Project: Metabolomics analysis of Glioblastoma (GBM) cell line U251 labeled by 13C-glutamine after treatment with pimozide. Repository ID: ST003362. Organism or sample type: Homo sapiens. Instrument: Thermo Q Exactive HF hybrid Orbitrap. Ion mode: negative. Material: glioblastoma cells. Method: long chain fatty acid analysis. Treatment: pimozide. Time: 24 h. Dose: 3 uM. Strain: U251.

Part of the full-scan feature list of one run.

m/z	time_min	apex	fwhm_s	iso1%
507.442	13.87	1.2e5	2	38
259.238	13.87	1.1e5	3	-
325.275	13.87	9.8e4	4	-
257.231	13.87	2.8e5	3	15
363.222	13.87	2.5e5	7	21
476.279	13.87	1.9e5	7	28
279.234	13.87	1.7e5	3	21
588.291	13.87	7.6e4	6	29
651.353	13.87	2.5e5	4	36
641.538	13.88	2.6e5	2	40
450.308	13.88	1.0e5	3	30
423.288	13.89	3.3e5	3	27
430.318	13.89	4.2e5	3	24
462.323	13.89	2.4e5	3	34
387.312	13.89	1.9e5	3	-
337.287	13.90	3.8e5	4	-
383.292	13.90	1.4e5	4	22
477.342	13.90	9.3e4	3	-
338.290	13.91	8.6e4	4	-
323.259	13.91	1.8e5	3	-
600.332	13.91	1.0e5	8	34
401.023	13.91	1.2e5	37	-
403.021	13.92	9.9e4	39	-
477.257	13.92	1.1e5	3	34
704.412	13.93	2.8e5	3	41
690.399	13.93	2.0e5	3	-
694.340	13.93	1.4e5	3	52
303.233	13.93	1.1e5	7	-
612.382	13.93	8.9e4	3	29
619.411	13.93	2.1e5	3	-
718.422	13.93	9.3e4	3	42
399.027	13.93	8.8e4	24	-
672.425	13.93	1.4e5	5	-
233.191	13.93	1.1e5	3	-
269.212	13.93	4.8e5	3	17
676.386	13.94	9.8e4	17	40
409.278	13.94	1.1e5	3	26
699.366	13.96	1.1e5	9	-
715.375	13.97	1.6e5	7	32
714.388	13.97	2.7e5	3	-
596.430	13.98	5.7e5	3	37
687.596	13.98	9.0e4	2	49
481.347	13.98	8.4e4	3	-
505.390	13.98	5.1e5	3	37
309.205	13.98	1.8e5	3	20
287.223	13.98	2.1e5	3	19
449.291	13.99	2.9e5	3	31
463.307	13.99	2.1e5	3	32
323.221	13.99	1.5e5	3	21
291.233	13.99	1.9e5	3	22
368.317	13.99	1.3e5	3	26
479.274	14.00	2.7e5	3	-
597.511	14.00	1.4e5	4	42
570.321	14.01	1.9e5	5	-
265.217	14.01	1.2e5	3	20
399.294	14.02	8.5e4	3	-
393.260	14.02	1.2e5	3	25
398.292	14.03	4.0e5	3	-
391.265	14.03	3.9e5	4	33
439.307	14.03	3.0e5	3	29
537.320	14.03	1.2e5	10	-
425.291	14.03	4.3e5	3	27
546.281	14.03	8.6e4	7	-
299.223	14.04	2.4e5	3	19
722.464	14.04	3.8e5	11	40
353.307	14.04	2.5e5	3	25
576.332	14.05	2.2e5	19	35
434.268	14.06	2.5e5	6	-
574.356	14.06	8.4e4	3	-
736.479	14.07	2.0e5	11	45
560.336	14.07	1.4e5	3	-
534.357	14.07	2.3e5	4	29
447.064	14.07	9.2e4	3	44
425.259	14.07	5.1e5	7	24
396.224	14.07	1.0e5	3	-
435.349	14.07	2.9e5	3	33
283.243	14.08	1.8e5	3	26
655.475	14.08	1.2e5	2	53
395.221	14.08	4.2e5	3	-
498.292	14.08	4.2e5	14	-
409.236	14.08	2.6e5	3	28
341.270	14.09	2.9e5	3	24
499.294	14.09	7.9e4	11	-
743.586	14.09	1.4e5	3	53
558.322	14.09	9.1e4	5	31
594.415	14.10	5.7e5	3	33
479.279	14.11	4.0e5	6	-
422.962	14.11	2.9e5	20	-
453.318	14.11	1.2e5	5	28
463.355	14.12	2.9e5	4	16
480.280	14.12	1.2e5	15	-
622.411	14.12	5.1e5	3	33
636.426	14.12	2.7e5	4	38
415.342	14.12	7.7e4	2	-
451.320	14.12	3.4e5	5	27
418.969	14.12	1.9e5	17	20
457.318	14.12	1.5e5	3	-
424.959	14.12	1.2e5	19	-
669.569	14.12	1.0e5	2	50
478.337	14.12	9.0e4	5	-
479.276	14.13	4.2e5	7	-
323.259	14.13	9.4e4	4	-
420.966	14.14	3.6e5	37	-
509.308	14.14	2.9e5	6	-
686.443	14.14	3.8e5	3	44
651.353	14.14	3.8e5	5	35
440.911	14.15	7.7e4	25	-
442.908	14.15	8.3e4	20	-
585.365	14.15	7.9e4	3	-
471.334	14.15	1.1e5	3	32
369.313	14.16	1.2e5	3	-
675.354	14.16	1.9e5	5	-
362.283	14.17	1.2e5	3	25
648.426	14.18	2.0e5	3	40
719.578	14.18	1.6e5	4	-
422.292	14.18	1.6e5	3	-
373.275	14.18	1.5e5	3	-
662.443	14.18	1.2e5	3	-
313.239	14.18	1.1e5	3	-
630.548	14.18	8.1e4	2	-
443.301	14.19	1.4e5	4	43
453.225	14.19	1.4e5	3	29
683.528	14.19	2.2e5	2	43
388.211	14.19	1.1e5	3	-
607.473	14.19	3.7e5	2	44
349.238	14.19	1.4e5	3	19
786.533	14.19	7.7e4	23	-
385.237	14.20	6.0e5	3	24
522.321	14.20	3.1e5	5	29
629.457	14.20	2.5e5	2	39
403.159	14.20	3.5e5	3	33
231.087	14.20	8.4e4	5	-
455.211	14.21	2.5e5	3	-
605.456	14.21	8.5e4	2	-
421.328	14.21	9.5e4	7	24
339.008	14.21	8.7e4	64	-
303.008	14.21	8.1e4	91	-
485.283	14.21	3.9e5	4	32
405.304	14.21	2.6e5	4	23
419.320	14.21	2.4e5	3	-
407.312	14.21	1.2e5	3	-
456.213	14.21	7.9e4	2	-
475.307	14.21	9.2e4	2	-
245.103	14.21	8.6e4	4	-
351.009	14.21	8.0e4	63	-
353.307	14.22	1.7e5	6	-
259.119	14.22	8.4e4	2	-
322.214	14.22	4.2e5	8	-
325.239	14.22	1.8e5	6	-
289.011	14.22	8.3e4	64	-
379.159	14.22	9.3e4	4	20
637.534	14.23	1.1e5	3	-
361.237	14.23	1.7e5	5	25
285.253	14.25	1.0e5	3	-
323.208	14.25	8.5e4	7	-
465.323	14.25	3.5e5	3	32
347.221	14.25	2.5e5	5	22
571.324	14.25	2.2e5	6	21
283.246	14.25	2.0e5	3	19
608.431	14.25	1.4e5	3	-
451.307	14.25	5.2e5	3	30
312.255	14.28	1.1e5	3	20
469.285	14.29	2.8e5	7	-
457.316	14.30	1.5e5	3	26
313.239	14.30	1.1e5	4	23
473.349	14.30	4.1e5	5	34
746.502	14.31	8.2e4	3	-
351.222	14.32	5.8e5	12	19
652.358	14.32	2.5e5	5	-
389.291	14.32	1.9e5	5	-
648.427	14.32	4.5e5	3	38
662.442	14.32	2.4e5	3	39
518.362	14.35	1.0e5	3	40
340.286	14.36	3.6e5	3	23
560.373	14.37	1.9e5	3	32
292.237	14.38	2.0e5	3	28
393.265	14.38	3.9e5	3	26
305.240	14.38	2.0e5	3	16
371.222	14.38	9.5e4	3	-
509.433	14.39	3.0e5	3	36
407.281	14.39	1.8e5	3	30
493.071	14.40	9.8e4	3	49
448.308	14.41	2.1e5	3	35
326.278	14.41	1.9e5	4	28
422.328	14.41	2.5e5	3	25
457.317	14.42	5.5e5	3	28
436.344	14.42	1.5e5	3	30
685.544	14.42	3.3e5	3	45
369.302	14.42	2.4e5	3	-
282.243	14.43	2.3e5	3	-
441.279	14.43	2.3e5	4	36
723.374	14.43	1.2e5	5	44
405.018	14.43	1.2e5	92	-
581.456	14.43	3.9e5	3	43
748.480	14.44	4.8e5	9	-
471.267	14.44	4.1e5	6	38
283.246	14.44	3.8e5	3	18
751.408	14.44	3.6e5	9	47
547.304	14.44	2.3e5	8	37
650.369	14.44	1.4e5	7	-
